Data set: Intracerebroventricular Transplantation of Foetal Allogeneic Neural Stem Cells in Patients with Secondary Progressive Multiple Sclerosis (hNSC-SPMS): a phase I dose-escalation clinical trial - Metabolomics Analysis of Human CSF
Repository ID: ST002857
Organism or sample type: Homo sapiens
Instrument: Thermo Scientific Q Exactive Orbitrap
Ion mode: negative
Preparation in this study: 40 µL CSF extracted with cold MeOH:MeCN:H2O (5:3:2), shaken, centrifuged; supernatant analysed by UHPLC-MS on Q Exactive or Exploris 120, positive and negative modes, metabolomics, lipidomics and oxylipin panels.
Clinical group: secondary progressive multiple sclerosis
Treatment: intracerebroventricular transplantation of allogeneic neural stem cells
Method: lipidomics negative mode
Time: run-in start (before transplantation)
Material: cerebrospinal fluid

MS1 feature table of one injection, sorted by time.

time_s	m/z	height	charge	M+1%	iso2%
15	486.6642	1.1e5	-	-	-
15	200.9448	1.0e5	-	-	-
15	308.7940	1.0e5	-	-	-
15	506.7145	9.6e4	-	-	-
15	390.7971	9.1e4	-	-	-
15	204.9412	9.0e4	-	-	-
15	329.9408	9.0e4	-	-	-
16	734.7798	1.2e5	-	-	-
16	714.6458	1.1e5	-	-	-
16	772.6870	1.1e5	-	-	-
16	796.7321	1.1e5	-	-	-
16	546.6456	1.1e5	-	-	-
16	370.9451	1.1e5	-	-	-
16	818.7800	1.0e5	-	-	-
16	576.6807	1.0e5	-	-	-
16	636.7212	1.0e5	-	-	-
16	554.8285	1.0e5	-	-	-
16	354.9116	9.1e4	-	-	-
16	645.1318	9.0e4	-	-	-
16	516.7250	8.7e4	-	-	-
16	424.9861	7.5e4	-	-	-
17	704.7759	1.2e5	-	-	-
17	738.6906	1.1e5	-	-	-
17	478.8166	1.1e5	-	-	-
17	536.7756	1.1e5	-	-	-
17	578.8738	1.1e5	-	-	-
17	588.9427	1.0e5	-	-	-
17	740.7716	9.4e4	-	-	-
17	460.8484	9.3e4	-	-	-
17	842.8239	9.1e4	-	-	-
17	436.9139	8.9e4	-	-	-
19	161.0448	1.2e5	-	-	-
19	578.7639	1.1e5	-	-	-
19	728.9043	1.1e5	-	-	-
19	602.8086	1.1e5	-	-	-
19	588.8584	1.0e5	-	-	-
19	314.8102	1.0e5	-	-	-
19	239.0772	9.1e4	-	-	-
19	498.8417	9.0e4	-	-	-
19	786.8635	9.0e4	-	-	-
19	214.9235	9.0e4	-	-	-
19	449.0305	8.4e4	-	-	-
19	300.9215	7.7e4	-	-	-
20	626.8538	1.2e5	-	-	-
20	568.9779	1.1e5	-	-	-
20	163.0603	1.1e5	-	-	-
20	391.0719	1.1e5	-	-	-
20	706.8591	1.1e5	-	-	-
20	624.9397	1.0e5	-	-	-
20	198.8918	9.0e4	-	-	-
20	385.0087	8.7e4	-	-	-
20	240.9651	8.1e4	-	-	-
20	413.0533	8.1e4	-	-	-
20	544.9594	6.7e4	-	-	-
21	537.0171	1.2e5	-	-	-
21	624.8826	1.1e5	-	-	-
21	706.9679	1.1e5	-	-	-
21	878.8801	1.1e5	-	-	-
21	774.9953	1.1e5	-	-	-
21	914.8750	1.0e5	-	-	-
21	348.9666	9.7e4	-	-	-
21	796.8786	9.2e4	-	-	-
21	880.9617	9.0e4	-	-	-
21	486.8916	7.5e4	-	-	-
21	626.9634	6.8e4	-	-	-
21	200.8889	6.2e4	-	-	-
21	544.8758	5.3e4	-	-	-
22	524.9961	1.2e5	-	-	-
22	738.9175	1.1e5	-	-	-
22	127.0001	1.1e5	-	-	-
22	731.0125	1.0e5	-	-	-
22	754.9760	1.0e5	-	-	-
22	762.9621	9.7e4	-	-	-
22	985.0094	9.7e4	-	-	-
22	510.9357	9.5e4	-	-	-
22	500.9521	9.1e4	-	-	-
22	360.9901	8.4e4	-	-	-
22	606.9160	7.0e4	-	-	-
22	860.9966	6.8e4	-	-	-
22	630.9599	6.7e4	-	-	-
22	224.9335	6.6e4	-	-	-
22	560.9780	6.6e4	-	-	-
22	402.9171	6.3e4	-	-	-
22	650.9239	5.5e4	-	-	-
22	156.9900	5.3e4	-	-	-
24	426.9614	1.0e5	-	-	-
24	204.9701	8.1e4	-	-	-
24	434.9486	8.0e4	-	-	-
24	516.9520	7.2e4	-	-	-
24	478.9747	7.1e4	-	-	-
24	548.9574	7.0e4	-	-	-
24	642.9812	5.6e4	-	-	-
25	396.9718	7.8e4	-	-	-
25	262.9553	5.6e4	-	-	-
25	529.0380	5.5e4	-	-	-
25	352.9458	4.9e4	-	-	-
25	249.0232	4.7e4	-	-	-
25	181.0351	3.6e4	-	-	-
25	466.9537	3.3e4	-	-	-
25	263.1516	3.0e4	-	-	-
